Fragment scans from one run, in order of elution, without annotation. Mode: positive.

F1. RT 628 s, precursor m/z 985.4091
<pre>
1. 610.8719/30
2. 611.8835/40
3. 612.8860/25
4. 915.3388/176
5. 954.3498/58
6. 954.7326/19
7. 954.8375/22
8. 956.7771/65
9. 957.3726/429
10. 957.6738/10
11. 957.7853/999
12. 985.4100/46
</pre>

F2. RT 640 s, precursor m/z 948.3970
<pre>
1. 551.5017/34
2. 563.5038/82
3. 565.5228/137
4. 577.5213/122
5. 579.5341/62
6. 591.5359/163
7. 593.5541/40
8. 605.5518/34
9. 612.8926/37
10. 643.9379/80
11. 644.9457/72
12. 838.7847/57
13. 864.8004/999
14. 948.4013/391
</pre>

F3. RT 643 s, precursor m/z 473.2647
<pre>
1. 59.0626/195
2. 88.1112/18
3. 226.9890/17
4. 292.9830/28
5. 299.1595/20
6. 301.1429/21
7. 316.9821/16
8. 317.1170/338
9. 317.1809/176
10. 413.2643/63
11. 414.2727/31
12. 415.0179/23
13. 456.3181/21
14. 473.2647/999
</pre>

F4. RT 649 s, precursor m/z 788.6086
<pre>
1. 184.0744/396
2. 383.1465/73
3. 439.1931/42
4. 439.2152/110
5. 495.2649/224
6. 495.2897/75
7. 551.3333/261
8. 607.3698/37
9. 663.4083/77
10. 663.4427/302
11. 663.4722/259
12. 663.5078/64
13. 771.6152/56
14. 788.6038/999
</pre>

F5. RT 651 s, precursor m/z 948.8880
<pre>
1. 579.5365/10
2. 580.5330/14
3. 591.5695/26
4. 907.8447/199
5. 936.8089/45
6. 936.8940/999
</pre>

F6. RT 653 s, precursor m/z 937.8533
<pre>
1. 88.1131/102
2. 89.0718/27
3. 89.1168/11
4. 579.5335/65
5. 871.7779/54
6. 874.7803/459
7. 889.7506/999
8. 889.8666/16
</pre>

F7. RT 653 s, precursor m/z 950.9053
<pre>
1. 102.1283/19
2. 579.5322/53
3. 592.5676/12
4. 871.7797/60
5. 874.7801/112
6. 889.7527/256
7. 937.5957/23
8. 937.8852/999
9. 938.2738/13
10. 950.9077/212
</pre>

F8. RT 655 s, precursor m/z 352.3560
<pre>
1. 59.0626/19
2. 74.0978/999
3. 87.0439/14
4. 88.1152/14
5. 115.0770/11
6. 149.0231/17
7. 203.1244/12
8. 335.2129/12
9. 335.2457/13
10. 352.3583/717
</pre>

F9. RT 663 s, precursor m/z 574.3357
<pre>
1. 147.1164/13
2. 148.1186/17
3. 149.0233/207
4. 149.1264/16
5. 161.1328/20
6. 162.1361/25
7. 176.1510/13
8. 205.0860/144
9. 216.1860/13
10. 244.2131/12
11. 245.2178/13
12. 279.1594/345
13. 371.1719/15
14. 371.3600/999
</pre>

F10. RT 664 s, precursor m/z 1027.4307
<pre>
1. 579.5372/436
2. 607.5679/855
3. 633.9337/15
4. 634.9382/128
5. 635.9445/17
6. 760.0211/24
7. 894.8514/999
8. 1027.4324/148
</pre>

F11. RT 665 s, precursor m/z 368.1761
<pre>
1. 87.0474/15
2. 88.0736/11
3. 88.1125/999
4. 89.1158/428
5. 90.1185/88
6. 101.0607/42
7. 102.0915/12
8. 149.0274/16
9. 175.1288/13
10. 199.9663/38
11. 323.3111/17
12. 327.2226/12
13. 351.2330/72
</pre>

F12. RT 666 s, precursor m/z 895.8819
<pre>
1. 293.2431/33
2. 369.3521/76
3. 502.3187/11
4. 579.5311/184
5. 580.5381/325
6. 607.5665/303
7. 608.5695/688
8. 661.4229/17
9. 661.5894/999
10. 661.6966/11
</pre>

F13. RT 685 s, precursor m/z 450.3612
<pre>
1. 59.0628/999
2. 60.0655/96
3. 60.0830/63
4. 88.1129/34
5. 149.0228/43
6. 301.1432/54
7. 349.1894/24
8. 365.1040/31
9. 367.2368/28
10. 368.2465/24
11. 391.2874/65
12. 415.3279/20
13. 433.2888/21
14. 433.3426/18
</pre>

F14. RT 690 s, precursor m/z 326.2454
<pre>
1. 59.0512/111
2. 88.1129/81
3. 117.0907/26
4. 173.0415/79
5. 175.1327/86
6. 193.1451/26
7. 199.0250/20
8. 229.1067/31
9. 233.1765/21
10. 239.1513/26
11. 285.1686/295
12. 303.1774/120
13. 309.1733/20
14. 309.2279/999
</pre>

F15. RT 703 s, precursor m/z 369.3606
<pre>
1. 88.1132/366
2. 89.1159/201
3. 90.1193/46
4. 135.1163/69
5. 147.1159/134
6. 149.1338/58
7. 161.1315/159
8. 175.1473/80
9. 182.9632/129
10. 266.9792/299
11. 301.1414/999
12. 308.9792/76
13. 324.3221/123
14. 352.2416/255
</pre>

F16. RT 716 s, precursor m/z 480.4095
<pre>
1. 88.1130/999
2. 89.1160/365
3. 90.1209/53
4. 149.0222/27
5. 167.9930/554
6. 174.1238/34
7. 301.1325/20
8. 359.2124/33
9. 408.9956/37
10. 438.1736/22
11. 439.3310/37
12. 462.2493/192
13. 463.3731/21
14. 463.4029/23
</pre>

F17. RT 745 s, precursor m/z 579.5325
<pre>
1. 301.1413/999
2. 579.5354/108
</pre>

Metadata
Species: Mus musculus
Run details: time: 1 year old; genotype: wild type; material: retinal tissue
Project: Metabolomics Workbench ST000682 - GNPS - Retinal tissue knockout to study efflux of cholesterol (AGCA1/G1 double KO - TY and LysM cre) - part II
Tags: Metabolomics Workbench, ST000682, MS analysis
